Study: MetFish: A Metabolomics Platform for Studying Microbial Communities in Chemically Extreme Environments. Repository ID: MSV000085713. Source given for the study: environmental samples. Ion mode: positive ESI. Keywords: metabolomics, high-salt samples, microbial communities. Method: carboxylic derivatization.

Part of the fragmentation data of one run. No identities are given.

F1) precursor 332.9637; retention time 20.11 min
165.9778 (4), 166.9856 (100), 171.1040 (18), 186.0912 (53), 257.0194 (4), 332.9638 (78)

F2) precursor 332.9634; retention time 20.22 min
165.9775 (5), 166.9856 (100), 167.9888 (4), 171.1040 (31), 186.0912 (45), 332.9637 (85)

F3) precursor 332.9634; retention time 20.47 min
165.9783 (3), 166.9856 (100), 186.0907 (10), 332.9639 (87)

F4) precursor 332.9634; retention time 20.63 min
165.9778 (5), 166.9856 (100), 167.9888 (4), 171.1040 (12), 186.0911 (21), 257.0197 (4), 332.9638 (85)

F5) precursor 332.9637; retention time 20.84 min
121.0284 (5), 165.9778 (4), 166.9855 (100), 171.1040 (11), 186.0912 (27), 257.0190 (3), 332.9638 (85)

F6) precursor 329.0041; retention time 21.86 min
98.9845 (100), 174.9919 (11), 176.9889 (5)

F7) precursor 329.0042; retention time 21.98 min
98.9845 (100), 174.9921 (11), 176.9890 (5)

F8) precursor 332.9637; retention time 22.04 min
98.9846 (12), 165.9778 (5), 166.9856 (100), 167.9887 (4), 332.9639 (43)

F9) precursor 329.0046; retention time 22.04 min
98.9845 (100), 174.9917 (11), 176.9889 (5)

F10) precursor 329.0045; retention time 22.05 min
98.9845 (100), 174.9920 (11), 176.9889 (5)

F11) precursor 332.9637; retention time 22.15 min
98.9846 (12), 165.9775 (4), 166.9856 (100), 332.9638 (42)

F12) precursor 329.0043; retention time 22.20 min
98.9845 (100), 174.9920 (12), 176.9889 (6)

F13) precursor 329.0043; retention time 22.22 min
98.9845 (100), 174.9920 (11), 176.9890 (5)

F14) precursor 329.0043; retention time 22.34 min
98.9845 (100), 174.9920 (13), 176.9889 (6)

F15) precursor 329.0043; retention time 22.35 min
98.9845 (100), 174.9920 (12), 176.9890 (6)

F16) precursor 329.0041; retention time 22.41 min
98.9845 (100), 174.9920 (10), 176.9888 (6)

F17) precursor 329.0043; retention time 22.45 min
98.9845 (100), 174.9920 (11), 176.9890 (5)

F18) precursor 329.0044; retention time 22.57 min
98.9845 (100), 174.9919 (11), 176.9889 (5)

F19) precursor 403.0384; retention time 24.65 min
140.1431 (6), 169.9695 (5), 194.0054 (5), 212.0163 (29), 236.0524 (28), 247.9252 (11), 254.0630 (100), 255.0660 (4), 403.0383 (10)

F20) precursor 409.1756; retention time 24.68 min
170.0962 (4), 174.0911 (6), 194.0052 (3), 212.0163 (18), 236.0522 (27), 254.0630 (100), 255.0657 (4), 329.2292 (3), 409.1760 (42)

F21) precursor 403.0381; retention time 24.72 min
140.1432 (4), 169.9692 (4), 194.0058 (4), 212.0163 (29), 236.0525 (26), 247.9255 (12), 254.0631 (100), 255.0660 (4), 403.0391 (9)

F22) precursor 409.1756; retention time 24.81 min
212.0161 (19), 236.0524 (30), 254.0630 (100), 255.0667 (4), 409.1758 (35)

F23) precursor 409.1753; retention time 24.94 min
194.0056 (3), 212.0162 (21), 236.0525 (28), 254.0630 (100), 255.0663 (4), 409.1761 (39)

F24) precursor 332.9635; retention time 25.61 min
165.9780 (4), 166.9857 (59), 167.9884 (3), 197.9501 (2), 223.0634 (21), 224.0640 (6), 225.0426 (5), 257.0201 (2), 299.0614 (5), 332.9640 (100)

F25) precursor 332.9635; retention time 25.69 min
149.0597 (3), 165.9781 (5), 166.9857 (63), 167.9886 (3), 197.9500 (2), 223.0634 (42), 224.0638 (13), 225.0424 (11), 225.0616 (3), 226.0439 (2), 257.0193 (2), 299.0612 (9), 300.0615 (3), 332.9639 (100)

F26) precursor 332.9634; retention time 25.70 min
149.0600 (3), 165.9778 (5), 166.9856 (63), 167.9886 (2), 197.9502 (2), 223.0633 (42), 224.0639 (12), 225.0425 (12), 225.0616 (2), 226.0431 (3), 257.0190 (2), 281.0504 (2), 299.0615 (11), 300.0610 (4), 332.9638 (100)

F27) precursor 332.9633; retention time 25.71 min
149.0602 (2), 165.9777 (4), 166.9856 (61), 167.9882 (2), 197.9499 (2), 223.0634 (34), 224.0636 (8), 225.0423 (10), 226.0431 (2), 257.0204 (2), 299.0611 (9), 300.0616 (3), 332.9639 (100)

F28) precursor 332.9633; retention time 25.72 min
165.9778 (9), 166.9856 (100), 167.9891 (4), 197.9501 (3), 223.0634 (33), 224.0635 (9), 225.0425 (22), 226.0432 (5), 299.0613 (9), 300.0609 (4), 332.9638 (78)

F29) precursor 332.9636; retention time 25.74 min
165.9779 (10), 166.9856 (100), 167.9892 (4), 197.9501 (4), 223.0633 (35), 224.0639 (10), 225.0423 (22), 226.0433 (5), 299.0611 (11), 300.0619 (4), 332.9637 (79)

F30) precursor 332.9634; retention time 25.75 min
149.0595 (3), 165.9778 (5), 166.9856 (72), 167.9883 (3), 197.9499 (3), 223.0634 (43), 224.0639 (12), 225.0420 (11), 226.0430 (2), 257.0197 (3), 299.0613 (10), 300.0621 (4), 332.9638 (100)

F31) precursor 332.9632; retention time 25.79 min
149.0599 (4), 165.9778 (4), 166.9857 (68), 167.9891 (3), 197.9495 (3), 223.0634 (62), 224.0638 (16), 225.0427 (16), 225.0613 (3), 226.0429 (4), 227.0219 (2), 257.0203 (2), 281.0504 (4), 299.0612 (15), 300.0612 (5), 332.9639 (100)

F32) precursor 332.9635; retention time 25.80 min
165.9782 (4), 166.9856 (69), 167.9889 (3), 197.9505 (3), 223.0634 (34), 224.0637 (9), 225.0423 (10), 226.0423 (2), 257.0208 (3), 299.0613 (9), 300.0610 (3), 332.9638 (100)

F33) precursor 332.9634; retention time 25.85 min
149.0590 (3), 165.9779 (9), 166.9856 (100), 197.9498 (4), 223.0634 (42), 224.0636 (11), 225.0423 (22), 226.0427 (4), 299.0613 (11), 300.0620 (4), 332.9638 (73)

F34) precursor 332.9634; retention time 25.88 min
165.9778 (5), 166.9856 (65), 167.9885 (3), 197.9502 (2), 223.0634 (32), 224.0636 (9), 225.0422 (10), 299.0613 (7), 300.0622 (3), 332.9639 (100)

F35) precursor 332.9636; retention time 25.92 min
165.9778 (8), 166.9856 (100), 167.9888 (4), 197.9495 (4), 223.0633 (26), 224.0638 (7), 225.0426 (20), 226.0432 (4), 299.0611 (9), 300.0615 (4), 332.9638 (75)

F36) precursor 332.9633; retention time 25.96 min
165.9778 (5), 166.9856 (69), 197.9495 (3), 223.0634 (29), 224.0636 (8), 225.0424 (9), 226.0429 (2), 257.0204 (2), 299.0615 (7), 300.0620 (3), 332.9638 (100)

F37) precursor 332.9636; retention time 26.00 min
149.0593 (2), 165.9779 (5), 166.9856 (68), 167.9889 (2), 197.9497 (2), 223.0634 (25), 224.0636 (7), 225.0424 (7), 257.0192 (2), 299.0612 (6), 300.0619 (2), 332.9638 (100)

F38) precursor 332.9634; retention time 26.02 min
149.0596 (2), 165.9779 (5), 166.9856 (63), 167.9890 (2), 197.9501 (2), 223.0634 (24), 224.0642 (6), 225.0421 (6), 257.0197 (2), 299.0616 (5), 332.9639 (100)

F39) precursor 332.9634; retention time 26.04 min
149.0596 (2), 165.9778 (5), 166.9856 (65), 167.9885 (3), 197.9498 (3), 223.0634 (22), 224.0636 (5), 225.0423 (6), 299.0610 (5), 332.9639 (100)

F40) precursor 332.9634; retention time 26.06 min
165.9777 (5), 166.9857 (62), 167.9885 (2), 197.9500 (3), 223.0633 (18), 224.0639 (5), 225.0423 (5), 257.0188 (2), 299.0612 (5), 332.9639 (100)

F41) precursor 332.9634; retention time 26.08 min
149.0594 (2), 165.9776 (5), 166.9856 (66), 167.9885 (3), 197.9503 (3), 223.0635 (20), 224.0643 (6), 225.0420 (7), 257.0195 (3), 299.0618 (4), 300.0619 (2), 332.9639 (100)

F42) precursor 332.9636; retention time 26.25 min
149.0593 (2), 165.9778 (4), 166.9857 (62), 197.9497 (2), 223.0634 (17), 224.0638 (5), 225.0424 (4), 299.0617 (3), 332.9640 (100)

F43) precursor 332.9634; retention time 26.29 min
165.9778 (9), 166.9856 (100), 167.9883 (4), 197.9498 (4), 223.0634 (11), 224.0620 (3), 225.0419 (6), 299.0619 (3), 332.9639 (86)

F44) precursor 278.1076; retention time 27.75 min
149.0230 (4), 157.0885 (45), 158.0915 (4), 167.0854 (13), 170.0962 (37), 171.1035 (8), 172.0755 (43), 174.0911 (10), 179.0849 (4), 186.0911 (3), 195.0803 (30), 223.0751 (100), 233.0595 (16), 234.0579 (16), 251.0698 (33), 263.0847 (5), 271.0976 (26), 278.1079 (86)

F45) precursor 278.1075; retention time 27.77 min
149.0226 (4), 157.0885 (56), 158.0921 (6), 167.0853 (12), 170.0962 (38), 171.1037 (10), 172.0755 (43), 173.0792 (3), 174.0914 (11), 179.0847 (4), 186.0910 (3), 195.0804 (26), 223.0751 (100), 233.0593 (20), 234.0579 (16), 251.0696 (34), 263.0846 (7), 271.0977 (22), 278.1079 (88)

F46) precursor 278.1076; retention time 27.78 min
157.0884 (45), 158.0917 (5), 167.0852 (14), 170.0961 (36), 171.1037 (6), 172.0755 (36), 173.0787 (4), 174.0917 (9), 179.0852 (4), 195.0803 (34), 223.0750 (100), 233.0593 (15), 234.0578 (17), 251.0695 (29), 263.0847 (9), 271.0978 (17), 278.1078 (64)

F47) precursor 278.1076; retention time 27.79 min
157.0885 (45), 167.0854 (14), 170.0963 (35), 171.1028 (7), 172.0755 (40), 174.0914 (6), 195.0802 (28), 223.0751 (100), 233.0596 (19), 234.0579 (10), 251.0697 (34), 263.0842 (8), 271.0980 (22), 278.1080 (89)

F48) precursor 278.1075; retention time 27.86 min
149.0232 (3), 157.0884 (43), 158.0918 (4), 167.0854 (14), 170.0962 (32), 171.1031 (7), 172.0755 (40), 173.0788 (3), 174.0911 (9), 195.0803 (27), 223.0751 (100), 233.0593 (17), 234.0581 (18), 251.0698 (35), 263.0839 (7), 271.0975 (20), 278.1079 (81)

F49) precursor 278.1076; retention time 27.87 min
70.0657 (4), 149.0231 (3), 157.0885 (47), 158.0920 (5), 167.0856 (15), 170.0962 (36), 171.1032 (7), 172.0755 (40), 173.0790 (5), 174.0913 (13), 179.0856 (4), 195.0804 (28), 202.0857 (4), 223.0751 (100), 233.0593 (18), 234.0582 (19), 251.0696 (38), 263.0847 (7), 271.0978 (25), 278.1080 (86)

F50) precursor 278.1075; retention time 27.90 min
149.0231 (3), 157.0883 (49), 167.0855 (13), 170.0964 (32), 171.1020 (7), 172.0755 (39), 173.0786 (3), 174.0914 (14), 179.0851 (3), 195.0804 (21), 223.0750 (84), 233.0592 (13), 234.0577 (15), 251.0698 (34), 263.0840 (3), 271.0975 (26), 278.1080 (100)

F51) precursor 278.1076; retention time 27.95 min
70.0657 (4), 149.0232 (4), 157.0885 (45), 158.0916 (5), 167.0853 (12), 170.0962 (32), 171.1033 (7), 172.0755 (40), 173.0791 (4), 174.0914 (11), 179.0851 (4), 186.0914 (3), 195.0803 (30), 223.0751 (100), 233.0594 (17), 234.0581 (15), 251.0698 (35), 263.0847 (6), 271.0975 (26), 278.1079 (84)

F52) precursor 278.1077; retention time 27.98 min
70.0656 (4), 149.0230 (6), 157.0885 (54), 158.0920 (5), 167.0854 (11), 170.0962 (43), 171.1034 (10), 172.0755 (50), 173.0791 (7), 174.0911 (14), 179.0853 (5), 186.0913 (4), 195.0803 (23), 202.0855 (3), 223.0751 (86), 233.0593 (15), 234.0580 (19), 251.0697 (27), 263.0838 (11), 271.0978 (27), 278.1079 (100)

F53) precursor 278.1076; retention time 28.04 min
149.0235 (3), 157.0885 (38), 158.0923 (5), 167.0853 (9), 170.0962 (31), 171.1039 (8), 172.0756 (40), 174.0912 (11), 195.0804 (26), 223.0752 (79), 233.0592 (13), 234.0583 (15), 251.0700 (33), 263.0839 (9), 271.0978 (23), 278.1080 (100)

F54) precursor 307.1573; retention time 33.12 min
57.0706 (68), 59.9909 (26), 116.0530 (100), 118.0685 (4), 172.1152 (46)

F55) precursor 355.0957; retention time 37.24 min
57.0706 (100), 100.0760 (11), 156.1383 (35)

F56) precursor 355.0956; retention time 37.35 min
57.0706 (100), 100.0761 (11), 156.1382 (35)

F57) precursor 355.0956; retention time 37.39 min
57.0706 (100), 100.0760 (10), 156.1381 (32)

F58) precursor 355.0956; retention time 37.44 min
57.0706 (100), 100.0761 (10), 156.1382 (34)

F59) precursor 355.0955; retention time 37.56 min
57.0706 (100), 100.0761 (12), 156.1382 (34)

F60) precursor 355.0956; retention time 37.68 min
57.0706 (100), 100.0760 (11), 156.1381 (30)

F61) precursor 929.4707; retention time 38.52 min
83.0497 (4), 147.1166 (5), 239.0457 (5), 337.0231 (36), 393.0856 (38), 469.1167 (20), 525.1796 (91), 526.1830 (10), 581.2422 (100), 582.2449 (14), 637.3068 (5)

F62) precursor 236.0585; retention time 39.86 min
57.0705 (45), 59.9909 (23), 116.0529 (100), 172.1152 (84), 236.0592 (9)

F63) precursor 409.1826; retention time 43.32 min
57.0706 (61), 59.9909 (17), 89.0422 (10), 116.0529 (100), 167.9933 (7), 172.1152 (57), 204.0876 (23)
